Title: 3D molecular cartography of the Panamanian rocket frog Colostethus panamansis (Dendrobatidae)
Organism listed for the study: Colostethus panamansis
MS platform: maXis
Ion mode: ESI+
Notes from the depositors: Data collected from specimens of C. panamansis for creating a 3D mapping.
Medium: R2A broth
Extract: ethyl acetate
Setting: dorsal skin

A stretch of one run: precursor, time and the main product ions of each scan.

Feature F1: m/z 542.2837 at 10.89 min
145.059 5
185.055 4
185.098 5
201.125 5
213.125 5
233.116 5
246.051 5
247.208 4
253.128 4
265.110 5
268.137 4
279.155 6
289.907 6
310.131 5
323.152 6
335.160 4
339.297 4
401.263 7
414.201 5
419.276 40
420.288 18
437.260 5
481.243 5
499.246 100
500.247 27
501.241 5
539.291 4
542.282 29

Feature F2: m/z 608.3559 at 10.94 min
98.983 8
121.064 25
124.999 93
135.084 9
149.095 17
163.110 11
165.096 28
166.099 7
169.025 42
209.124 8
213.053 28
247.202 22
257.076 30
263.081 7
291.230 29
292.237 6
301.100 12
319.126 7
321.238 14
335.215 6
351.143 7
439.172 100
440.178 15
441.183 7
565.311 74
566.316 21
567.317 8
608.357 95

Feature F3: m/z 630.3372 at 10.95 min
102.053 8
120.083 7
130.057 6
222.958 6
290.167 6
295.109 6
301.156 6
319.232 6
323.078 6
342.213 6
375.057 6
393.248 7
421.215 7
445.294 28
446.290 14
507.330 74
508.330 41
509.348 11
564.262 6
569.276 21
582.257 7
583.263 67
584.264 31
585.261 23
587.297 100
588.302 24
627.440 6
630.337 86

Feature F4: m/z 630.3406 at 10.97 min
167.027 3
184.134 3
198.146 3
237.043 3
305.167 3
314.127 4
315.136 5
333.197 4
351.185 3
355.073 3
445.291 6
507.326 47
508.328 16
509.334 3
521.119 3
565.246 5
569.293 9
570.285 3
581.258 3
582.260 7
583.262 28
584.268 20
585.270 8
587.294 100
588.303 25
589.289 4
589.320 6
630.338 54

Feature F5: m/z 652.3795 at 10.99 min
121.065 29
125.000 51
125.999 9
135.078 14
143.013 9
147.115 8
163.118 10
165.090 18
166.089 10
169.025 31
175.111 8
201.122 7
213.052 17
247.203 22
257.081 11
291.228 22
335.218 11
337.237 12
345.135 17
351.223 9
483.199 72
484.205 17
485.217 10
541.253 8
609.343 84
610.345 26
611.350 7
652.381 100

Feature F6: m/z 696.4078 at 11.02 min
98.986 7
124.998 18
133.087 9
135.082 5
165.091 10
169.028 39
177.106 5
177.124 5
193.129 4
213.049 7
231.072 5
247.206 22
257.084 17
275.091 5
279.192 4
291.230 26
292.232 6
319.110 6
346.139 5
349.248 5
379.163 5
464.084 8
527.229 17
612.339 4
653.365 41
654.373 10
655.374 7
696.409 100

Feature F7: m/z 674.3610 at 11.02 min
117.097 5
118.084 5
199.146 5
211.219 5
225.136 5
229.102 6
235.164 6
237.112 6
264.128 5
280.105 5
325.171 5
328.874 5
347.187 5
360.218 7
361.239 10
369.122 5
369.185 4
386.217 6
489.315 13
533.336 5
535.470 5
551.355 44
552.354 11
613.313 15
631.325 100
632.323 19
638.429 5
674.363 72

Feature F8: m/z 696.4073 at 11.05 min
121.065 17
124.999 25
133.095 6
149.094 7
165.090 11
169.026 33
209.114 7
213.052 13
229.158 5
231.059 5
235.131 7
247.205 23
248.209 6
257.080 19
258.086 6
291.232 21
292.228 9
301.105 19
319.109 7
345.126 7
383.061 6
409.255 6
527.226 20
529.234 7
653.363 45
654.370 25
655.358 5
696.410 100

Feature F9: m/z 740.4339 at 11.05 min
125.003 15
163.115 7
169.025 13
176.104 7
178.135 5
194.085 6
213.054 19
223.132 6
227.081 6
231.065 7
240.179 7
247.208 15
291.235 21
301.099 11
303.133 6
363.137 6
389.155 6
397.165 6
453.297 6
571.252 9
572.259 7
601.504 8
603.431 6
697.400 40
698.389 17
737.496 12
738.514 9
740.437 100

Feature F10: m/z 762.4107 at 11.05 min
113.048 6
184.067 8
197.094 6
321.117 8
326.131 7
347.210 7
352.166 8
362.049 6
372.152 7
400.082 7
403.077 6
405.142 6
407.285 7
424.188 8
433.118 7
454.178 7
460.174 6
549.131 6
577.364 11
610.135 6
639.418 21
640.420 19
701.367 7
718.623 6
719.377 58
720.387 21
760.245 7
762.419 100

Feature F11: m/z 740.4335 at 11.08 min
118.087 6
124.999 42
133.083 14
164.007 8
165.090 9
169.029 25
226.078 7
247.205 26
257.084 8
291.229 12
293.277 6
301.098 19
345.124 12
353.229 9
371.190 7
433.193 10
438.220 7
451.226 9
481.361 6
571.252 13
589.522 8
656.359 9
697.396 52
698.396 13
700.393 7
737.464 7
738.509 8
740.436 100

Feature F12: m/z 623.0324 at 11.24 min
269.941 4
287.948 5
289.945 7
290.931 5
329.955 5
331.956 12
333.950 4
351.958 8
352.945 4
353.957 5
393.972 20
395.962 5
413.977 14
415.975 13
455.988 17
457.983 4
475.996 18
477.993 33
478.990 4
540.010 84
541.015 14
558.019 25
623.034 100

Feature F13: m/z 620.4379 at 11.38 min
269.941 4
274.930 5
287.948 5
289.941 5
290.925 4
291.938 4
329.959 4
331.956 13
333.954 4
351.962 7
353.955 6
373.962 3
391.979 4
393.973 22
395.972 4
411.993 4
413.978 13
415.974 14
416.957 4
455.992 19
457.985 6
475.996 23
477.992 40
478.995 4
496.000 3
540.008 100
541.014 12
558.018 30

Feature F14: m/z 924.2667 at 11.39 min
167.057 16
221.088 10
223.061 25
225.045 11
239.101 9
281.053 10
284.999 14
297.080 16
298.076 11
299.063 42
300.063 11
341.019 13
355.069 100
356.068 44
357.065 37
359.026 45
360.028 17
371.103 62
372.105 18
373.092 21
415.040 14
429.085 48
430.087 12
431.079 15
445.118 29
446.121 12
922.010 13
922.526 9

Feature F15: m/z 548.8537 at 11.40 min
102.070 29
118.087 20
121.060 35
123.110 21
124.082 43
133.085 44
136.046 41
149.101 32
165.088 21
169.090 22
177.088 23
177.114 53
210.118 36
233.034 21
243.123 27
247.210 100
248.211 39
281.944 37
282.285 21
291.230 87
313.277 22
451.238 22
495.263 28
539.296 20
546.496 98
547.123 20
547.211 20
547.334 36

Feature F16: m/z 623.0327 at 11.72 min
269.940 5
274.930 4
287.945 4
289.945 6
290.933 5
291.942 5
329.960 4
331.955 12
333.949 5
351.960 9
352.942 4
353.954 9
354.939 4
373.966 6
393.970 24
395.966 6
413.977 13
415.973 13
455.988 22
457.980 7
475.996 20
477.988 38
478.990 4
540.007 95
541.009 11
558.016 32
559.023 4
623.031 100

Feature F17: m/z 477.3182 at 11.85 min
107.089 2
136.060 3
137.057 2
160.078 3
162.126 3
174.040 2
174.131 3
182.094 2
187.033 2
188.069 2
208.130 2
209.124 3
219.037 2
230.146 2
242.113 2
252.025 2
259.200 2
264.228 2
294.168 11
322.118 2
363.189 2
379.049 2
430.214 3
432.211 17
434.208 11
435.201 3
474.345 4
477.317 100

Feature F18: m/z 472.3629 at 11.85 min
122.078 53
131.088 46
134.093 42
147.078 48
150.138 39
165.089 69
167.120 40
183.010 40
190.093 57
193.113 45
202.203 54
209.117 60
211.110 71
212.151 43
229.120 46
236.074 39
239.149 51
262.218 41
265.144 38
301.119 49
304.045 43
305.248 58
315.178 100
340.089 42
343.132 38
413.038 56
428.226 47
429.161 40

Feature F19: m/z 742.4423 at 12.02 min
103.040 2
197.082 1
278.108 1
359.023 1
603.543 2
605.545 2
683.438 3
684.447 2
740.499 1
742.441 100

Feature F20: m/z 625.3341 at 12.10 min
125.991 1
247.932 2
269.937 2
289.946 1
290.926 2
292.923 1
329.958 1
331.957 2
393.974 3
394.980 1
395.974 1
411.984 1
413.972 3
415.973 1
455.985 4
475.988 5
477.989 6
478.988 2
540.005 11
541.009 4
558.015 4
559.021 1
621.955 1
622.030 100
623.032 33
625.336 40

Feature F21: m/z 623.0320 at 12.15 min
287.951 4
289.940 5
291.936 4
329.958 4
331.954 11
351.959 8
393.971 15
413.977 13
415.974 9
455.987 17
457.984 6
475.996 15
477.990 30
540.007 100
541.012 12
558.014 27
559.021 4
623.031 91

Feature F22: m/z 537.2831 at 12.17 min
143.075 2
203.106 2
210.031 2
278.283 2
278.314 2
281.295 7
282.034 2
282.280 44
283.031 6
283.279 9
285.048 5
297.126 2
299.300 8
300.316 2
301.064 2
302.025 2
323.238 2
344.165 2
391.284 2
408.192 2
461.266 3
485.302 2
485.327 2
493.433 4
535.307 2
535.377 3
535.416 2
537.280 100

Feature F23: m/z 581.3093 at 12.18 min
95.084 3
103.010 3
149.025 3
155.066 3
173.091 3
175.131 3
195.039 3
224.098 3
225.036 3
239.111 3
242.279 3
245.088 3
255.238 3
266.097 3
280.271 3
281.293 3
282.279 3
297.259 3
315.195 4
335.232 3
365.158 6
475.238 4
523.299 3
541.230 3
563.410 3
578.658 6
579.355 34
581.309 100

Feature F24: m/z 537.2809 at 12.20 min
111.040 3
120.085 4
133.087 6
173.094 4
207.026 3
214.104 3
267.002 3
273.089 3
281.295 14
282.278 87
283.283 19
285.011 4
285.042 7
285.230 3
291.114 3
299.302 23
300.303 3
313.116 3
342.121 3
363.308 3
364.109 4
461.283 9
478.321 5
486.296 3
486.322 4
493.433 8
535.323 9
537.282 100

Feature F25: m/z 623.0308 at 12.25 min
287.948 4
289.946 6
290.926 4
291.938 4
331.956 9
333.949 4
351.961 10
353.956 4
393.971 11
395.971 3
413.977 10
415.972 11
455.985 15
457.980 5
475.993 14
477.989 36
478.988 6
540.006 81
541.012 8
558.019 31
623.031 100

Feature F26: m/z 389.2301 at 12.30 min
109.100 3
127.088 7
134.008 4
143.080 3
163.034 3
163.107 4
167.114 4
171.058 4
180.070 4
212.923 4
214.073 3
219.145 7
249.228 4
261.033 4
280.125 4
280.146 6
289.247 3
297.164 3
327.088 4
345.179 4
345.247 3
353.240 3
362.182 4
387.141 3
387.193 12
387.241 4
387.330 7
389.232 100

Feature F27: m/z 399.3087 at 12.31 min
123.040 4
123.083 11
123.117 6
126.097 4
143.015 5
150.089 6
164.031 4
174.015 4
194.002 4
194.028 4
203.082 5
205.062 4
207.054 4
210.165 4
211.008 5
212.121 4
234.110 4
237.087 4
242.176 4
259.171 4
286.102 4
291.179 6
292.174 4
293.169 4
336.228 21
340.186 5
397.280 8
399.310 100

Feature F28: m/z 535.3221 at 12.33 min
126.032 2
135.118 2
141.015 3
155.088 2
175.142 2
239.168 1
239.963 1
278.291 2
279.285 2
281.293 7
282.013 1
282.277 30
283.026 2
283.275 6
285.044 2
299.309 5
334.206 2
374.218 2
375.152 2
389.227 1
421.243 2
461.282 2
477.315 5
478.325 2
479.337 2
532.389 2
533.411 2
535.324 100

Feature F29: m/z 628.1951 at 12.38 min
167.057 9
223.062 75
224.064 11
225.043 28
226.047 10
227.029 7
266.997 15
281.053 14
282.051 7
285.010 40
286.008 10
286.999 8
297.081 8
299.063 50
300.060 7
301.062 20
303.020 12
341.019 16
355.070 100
356.075 28
357.066 28
359.030 34
360.033 8
361.026 8
371.100 26
372.106 12
373.085 14
429.088 7

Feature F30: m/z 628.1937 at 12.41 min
149.044 6
167.056 11
223.062 72
224.062 13
225.044 40
226.045 6
227.038 7
266.996 8
281.054 16
285.008 43
286.009 13
287.008 9
297.081 13
299.061 62
300.062 18
301.061 8
303.018 10
341.016 7
355.070 100
356.070 35
357.067 22
359.029 27
360.031 10
371.101 15
373.084 11
374.082 7
429.090 9
583.260 7
